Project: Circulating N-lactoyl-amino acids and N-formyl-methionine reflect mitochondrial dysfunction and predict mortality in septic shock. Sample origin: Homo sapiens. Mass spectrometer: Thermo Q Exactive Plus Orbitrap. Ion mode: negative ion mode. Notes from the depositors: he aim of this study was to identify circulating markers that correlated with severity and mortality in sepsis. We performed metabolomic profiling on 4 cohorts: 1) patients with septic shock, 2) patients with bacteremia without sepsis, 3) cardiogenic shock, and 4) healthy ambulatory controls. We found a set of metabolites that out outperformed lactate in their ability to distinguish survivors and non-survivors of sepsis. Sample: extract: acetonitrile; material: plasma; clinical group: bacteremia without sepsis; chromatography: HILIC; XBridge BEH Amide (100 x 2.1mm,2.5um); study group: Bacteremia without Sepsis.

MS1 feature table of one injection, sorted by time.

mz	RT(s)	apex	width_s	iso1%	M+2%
385.239	109	3.3e4	7	-	-
427.076	109	3.2e4	8	-	-
162.056	109	3.1e4	12	-	-
116.043	111	8.5e5	5	-	-
117.030	111	7.2e5	12	-	-
394.056	111	3.6e5	9	15	-
493.046	111	8.8e4	8	-	-
677.141	111	8.3e4	10	-	-
861.551	111	6.1e4	7	42	-
164.018	111	5.8e4	17	-	-
397.005	111	5.4e4	10	-	-
223.065	111	4.8e4	11	-	-
496.093	111	4.8e4	10	-	-
133.066	111	4.5e4	5	-	-
147.012	111	4.3e4	12	-	-
328.232	111	4.0e4	17	-	-
741.088	111	3.4e4	6	-	-
463.110	111	3.4e4	7	-	-
390.077	111	3.4e4	12	-	-
171.103	112	1.9e5	35	-	-
129.008	112	1.4e5	8	-	-
331.061	112	1.1e5	14	-	-
274.079	112	1.0e5	10	-	-
179.071	112	8.8e4	17	-	-
158.871	112	8.8e4	12	-	-
172.088	112	8.0e4	14	-	-
80.965	112	7.7e4	13	-	-
169.048	112	6.5e4	10	-	-
267.085	112	6.4e4	6	-	-
225.186	112	4.9e4	8	-	-
268.998	112	3.5e4	11	-	-
132.900	112	3.5e4	11	-	-
400.042	112	3.2e4	11	-	-
150.002	112	3.0e4	8	-	-
158.090	112	2.9e4	16	-	-
203.129	112	2.9e4	19	-	-
133.992	113	7.7e5	13	4	5
134.895	113	7.0e5	16	-	-
130.066	113	3.8e5	14	10	-
243.056	113	2.1e5	12	-	-
136.892	113	2.1e5	16	-	-
134.865	113	1.8e5	13	-	-
135.895	113	9.3e4	8	-	-
213.044	113	9.0e4	10	-	-
430.984	113	6.8e4	11	-	-
108.020	113	6.5e4	14	-	-
432.981	113	6.2e4	10	-	-
414.056	113	5.2e4	10	-	-
133.051	113	4.7e4	8	-	-
94.995	113	4.5e4	12	-	-
171.832	113	4.4e4	7	-	-
211.084	114	8.3e5	13	8	-
113.097	114	5.6e5	17	9	-
188.072	114	1.7e5	17	-	-
169.834	114	9.2e4	10	-	-
167.837	114	8.3e4	10	-	-
156.024	114	7.4e4	12	-	-
114.999	114	7.1e4	7	-	-
367.037	114	6.9e4	10	-	-
197.118	114	6.7e4	19	-	-
101.981	114	4.5e4	10	-	-
557.164	114	4.2e4	7	-	-
237.077	114	4.0e4	18	-	-
434.978	114	4.0e4	8	-	-
628.362	114	3.9e4	25	-	-
538.353	114	3.2e4	7	-	-
157.051	114	3.0e4	8	-	-
344.052	114	2.9e4	19	-	-
212.038	114	2.9e4	8	-	-
145.087	115	1.9e5	36	-	-
222.992	115	1.6e5	13	-	-
149.061	115	1.3e5	18	-	-
160.868	115	4.8e4	17	-	-
117.929	115	4.4e4	16	-	-
604.327	115	3.9e4	25	-	-
87.045	117	6.4e5	18	4	-
254.982	117	3.5e5	7	-	-
197.043	117	1.7e5	16	-	-
223.055	117	1.7e5	14	-	-
283.076	117	1.1e5	13	-	-
171.056	117	7.6e4	29	-	-
199.018	117	6.3e4	11	-	-
213.017	117	4.0e4	10	-	-
83.037	117	3.9e4	10	-	-
661.146	117	3.3e4	5	-	-
114.056	117	3.1e4	5	-	-
105.955	117	3.1e4	8	-	-
638.404	117	2.9e4	10	-	-
172.958	118	1.2e5	11	-	-
125.900	118	1.1e5	7	-	-
221.039	118	1.0e5	18	-	-
160.040	118	7.4e4	14	-	-
96.970	118	5.7e4	12	-	-
253.070	118	4.4e4	8	-	-
244.932	118	2.8e4	22	-	-
242.176	119	1.9e5	20	15	-
429.234	119	1.8e5	16	27	-
127.076	119	1.1e5	20	-	-
584.357	119	7.9e4	14	-	-
136.991	119	6.7e4	11	-	-
